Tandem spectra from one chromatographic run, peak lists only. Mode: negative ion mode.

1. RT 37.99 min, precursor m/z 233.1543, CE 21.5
s, > 33 %: [200.9396; 233.1545]
m, 8–33 %: [138.9987; 157.8844; 159.8925; 201.9399]
w, ≤ 8 %: [62.0603; 112.9767; 112.9845; 137.0023; 152.0134; 158.8842; 158.8928; 176.9424; 188.9417]

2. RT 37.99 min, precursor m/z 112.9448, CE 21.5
s, > 33 %: [68.9942]

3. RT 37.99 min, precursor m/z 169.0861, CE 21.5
s, > 33 %: [125.0959]
m, 8–33 %: [71.0488; 169.0862]
w, ≤ 8 %: [97.0652; 100.9990; 123.0808]

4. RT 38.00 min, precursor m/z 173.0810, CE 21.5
s, > 33 %: [111.0804; 173.0811]
m, 8–33 %: [112.9842]
w, ≤ 8 %: [59.0122; 66.9546; 143.1368; 144.0733; 156.8933]

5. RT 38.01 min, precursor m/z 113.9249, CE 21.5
s, > 33 %: [68.9942; 69.9976]
m, 8–33 %: [113.9248]
w, ≤ 8 %: [57.0329; 59.0487; 97.9298]

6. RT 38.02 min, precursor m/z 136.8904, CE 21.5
s, > 33 %: [136.8905]
m, 8–33 %: [93.0330; 93.0442]

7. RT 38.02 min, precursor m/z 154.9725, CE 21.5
s, > 33 %: [112.9842]
m, 8–33 %: [58.9900; 60.9856; 68.9942]
w, ≤ 8 %: [111.0439]

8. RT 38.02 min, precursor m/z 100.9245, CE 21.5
s, > 33 %: [100.9245]
w, ≤ 8 %: [66.0208; 84.9493; 95.9424]

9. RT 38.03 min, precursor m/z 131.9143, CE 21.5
s, > 33 %: [115.9193]
m, 8–33 %: [99.9240]
w, ≤ 8 %: [79.9392; 82.0137; 104.0860]

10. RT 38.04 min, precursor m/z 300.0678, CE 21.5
s, > 33 %: [112.9842]
m, 8–33 %: [187.9407; 211.9381; 231.9313; 243.9286; 255.9282; 263.8878]
w, ≤ 8 %: [68.9941; 70.9404; 88.0606; 173.8419; 240.0598]

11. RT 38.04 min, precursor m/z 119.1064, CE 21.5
s, > 33 %: [70.6251; 100.9241]
m, 8–33 %: [99.7114]

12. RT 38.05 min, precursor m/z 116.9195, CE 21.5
s, > 33 %: [99.9243]
m, 8–33 %: [73.0280; 100.9245]

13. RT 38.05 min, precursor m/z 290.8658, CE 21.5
s, > 33 %: [258.8757]
m, 8–33 %: [164.8880]
w, ≤ 8 %: [258.9042; 290.8659]

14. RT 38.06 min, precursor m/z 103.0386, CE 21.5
s, > 33 %: [57.0331]
m, 8–33 %: [59.0486; 100.9243; 103.0388]
w, ≤ 8 %: [71.0079]

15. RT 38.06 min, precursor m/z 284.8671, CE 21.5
s, > 33 %: [252.8770]
m, 8–33 %: [112.9843; 158.8897]
w, ≤ 8 %: [68.9943; 95.1015; 284.8668]

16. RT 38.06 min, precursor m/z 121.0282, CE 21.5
s, > 33 %: [121.0282]
m, 8–33 %: [70.9318]
w, ≤ 8 %: [62.9019; 70.9275]

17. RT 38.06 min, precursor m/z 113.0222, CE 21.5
s, > 33 %: [68.9942]

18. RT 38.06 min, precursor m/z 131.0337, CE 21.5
s, > 33 %: [85.0640; 87.0437; 99.9242; 113.9247]
m, 8–33 %: [62.8933; 69.8901; 70.9256; 81.0043; 131.0342]

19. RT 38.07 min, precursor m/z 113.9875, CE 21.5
s, > 33 %: [68.9942; 69.9976]
m, 8–33 %: [113.9875]
w, ≤ 8 %: [57.0331; 59.0486; 97.9299]

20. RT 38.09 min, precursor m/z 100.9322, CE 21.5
s, > 33 %: [100.9322]
w, ≤ 8 %: [64.8893]

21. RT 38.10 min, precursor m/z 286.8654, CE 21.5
s, > 33 %: [254.8753]
m, 8–33 %: [112.9843; 160.8877]
w, ≤ 8 %: [52.9813; 67.9458; 77.9622; 164.8440; 232.8309]

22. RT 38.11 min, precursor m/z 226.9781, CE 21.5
s, > 33 %: [112.9842]
m, 8–33 %: [68.9942]

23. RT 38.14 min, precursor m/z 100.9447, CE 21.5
s, > 33 %: [99.9243; 100.9245; 100.9321; 100.9446]

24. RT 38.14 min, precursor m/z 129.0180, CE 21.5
s, > 33 %: [71.1979; 71.2018; 85.0279; 129.0181]
m, 8–33 %: [56.4988; 59.7527; 114.1696]

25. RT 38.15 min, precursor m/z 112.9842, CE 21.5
s, > 33 %: [68.9942]
m, 8–33 %: [112.9842]

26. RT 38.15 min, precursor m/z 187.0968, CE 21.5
s, > 33 %: [125.0958; 159.8927; 187.0968]
m, 8–33 %: [70.8929; 142.8967; 143.8977; 158.8918]
w, ≤ 8 %: [53.9950; 99.9247; 100.9321; 137.9221; 165.9476; 169.0859]

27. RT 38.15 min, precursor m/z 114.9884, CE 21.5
s, > 33 %: [68.9942; 99.9243]
m, 8–33 %: [97.9304; 114.9886]

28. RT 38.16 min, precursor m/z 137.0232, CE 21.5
s, > 33 %: [93.0329; 93.0444; 137.0229]
m, 8–33 %: [70.9037; 108.0204]

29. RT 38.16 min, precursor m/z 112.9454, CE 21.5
s, > 33 %: [68.9942]
w, ≤ 8 %: [59.0487]

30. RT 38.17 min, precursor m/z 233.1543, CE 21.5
s, > 33 %: [201.9402; 233.1542]
m, 8–33 %: [138.9988; 200.9396]
w, ≤ 8 %: [83.0488; 112.9842; 126.1005; 130.9390; 145.9622; 157.8840; 158.8830; 158.8928; 159.8928; 188.9422]

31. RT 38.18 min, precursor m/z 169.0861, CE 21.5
s, > 33 %: [125.0958]
m, 8–33 %: [70.9115; 70.9158; 169.0862]
w, ≤ 8 %: [71.0489; 101.9743; 115.1251]

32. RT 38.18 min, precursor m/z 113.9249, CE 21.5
s, > 33 %: [68.9942; 69.9976]
m, 8–33 %: [113.9249]
w, ≤ 8 %: [57.0330; 59.0488; 97.9297]

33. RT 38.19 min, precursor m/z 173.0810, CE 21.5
s, > 33 %: [111.0800; 173.0809]
m, 8–33 %: [112.9844]
w, ≤ 8 %: [59.0123; 76.9575; 78.9531; 91.8830; 99.9245; 112.9972; 129.8783; 138.8878; 155.8853; 156.8936]

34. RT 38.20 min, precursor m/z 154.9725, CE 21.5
s, > 33 %: [112.9842]
m, 8–33 %: [58.9899; 60.9856; 68.9942]
w, ≤ 8 %: [101.0372; 154.9728]

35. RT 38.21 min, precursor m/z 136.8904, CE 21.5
s, > 33 %: [136.8905]
m, 8–33 %: [93.0330; 93.0442]
w, ≤ 8 %: [96.8959]

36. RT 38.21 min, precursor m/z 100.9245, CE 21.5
s, > 33 %: [99.9243; 100.9246; 100.9322; 100.9446]

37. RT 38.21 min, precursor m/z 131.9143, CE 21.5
s, > 33 %: [115.9194]
m, 8–33 %: [70.8373; 70.8415; 99.9243; 100.9321]
w, ≤ 8 %: [63.2674; 70.4197; 90.5300]

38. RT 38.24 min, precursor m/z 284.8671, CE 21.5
s, > 33 %: [252.8771]
m, 8–33 %: [112.9842; 158.8891]
w, ≤ 8 %: [113.8878; 223.1150; 284.8685]

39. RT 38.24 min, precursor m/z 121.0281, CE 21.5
s, > 33 %: [121.0281]
m, 8–33 %: [71.1414]
w, ≤ 8 %: [52.1677; 87.2722; 92.7408; 105.1823]

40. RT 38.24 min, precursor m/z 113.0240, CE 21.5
s, > 33 %: [68.9942]

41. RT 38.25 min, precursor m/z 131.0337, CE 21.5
s, > 33 %: [71.0000; 87.0435; 99.9240; 113.9247; 131.0337]
m, 8–33 %: [82.9477; 125.8598]

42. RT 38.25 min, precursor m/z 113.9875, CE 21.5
s, > 33 %: [68.9943; 69.9976]
m, 8–33 %: [113.9876]
w, ≤ 8 %: [57.0330; 59.0486; 74.8787; 97.9296]

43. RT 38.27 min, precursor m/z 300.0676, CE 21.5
s, > 33 %: [71.0370; 112.9843]
m, 8–33 %: [187.9410; 211.9387; 231.9316; 255.9288]
w, ≤ 8 %: [134.9513; 237.0861]

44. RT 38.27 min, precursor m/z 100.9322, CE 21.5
s, > 33 %: [100.9321]
w, ≤ 8 %: [85.8837]

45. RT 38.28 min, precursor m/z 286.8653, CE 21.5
s, > 33 %: [254.8754]
m, 8–33 %: [70.8946; 112.9841; 160.8878]
w, ≤ 8 %: [65.0527; 88.8692; 103.8897; 130.8635]

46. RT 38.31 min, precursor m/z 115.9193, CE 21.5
s, > 33 %: [115.9194]
m, 8–33 %: [99.9243]

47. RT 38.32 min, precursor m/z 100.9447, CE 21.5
s, > 33 %: [100.9245; 100.9321; 100.9446]
m, 8–33 %: [99.9243]

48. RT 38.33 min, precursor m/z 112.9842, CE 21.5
s, > 33 %: [68.9942]
m, 8–33 %: [112.9842]
w, ≤ 8 %: [59.0488]

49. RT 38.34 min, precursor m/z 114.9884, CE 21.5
s, > 33 %: [68.9942; 71.0209; 99.9242]
m, 8–33 %: [97.9299; 114.9887]
w, ≤ 8 %: [78.8872]

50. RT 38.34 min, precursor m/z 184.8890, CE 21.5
s, > 33 %: [140.8987; 156.8938]
m, 8–33 %: [141.0906; 184.8890]
w, ≤ 8 %: [103.1388]

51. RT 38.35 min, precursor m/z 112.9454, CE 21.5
s, > 33 %: [68.9942]
w, ≤ 8 %: [59.0487]

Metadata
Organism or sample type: Solanum lycopersicum
Instrument: Thermo Q Exactive Plus Orbitrap
Preparation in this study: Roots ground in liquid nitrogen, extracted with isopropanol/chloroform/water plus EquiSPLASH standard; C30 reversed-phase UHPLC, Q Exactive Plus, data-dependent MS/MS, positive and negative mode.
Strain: Moneymaker
Method: C30 reversed phase, negative mode
Extract: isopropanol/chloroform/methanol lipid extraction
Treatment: hypoxia (48 h waterlogging)
Material: roots
Study: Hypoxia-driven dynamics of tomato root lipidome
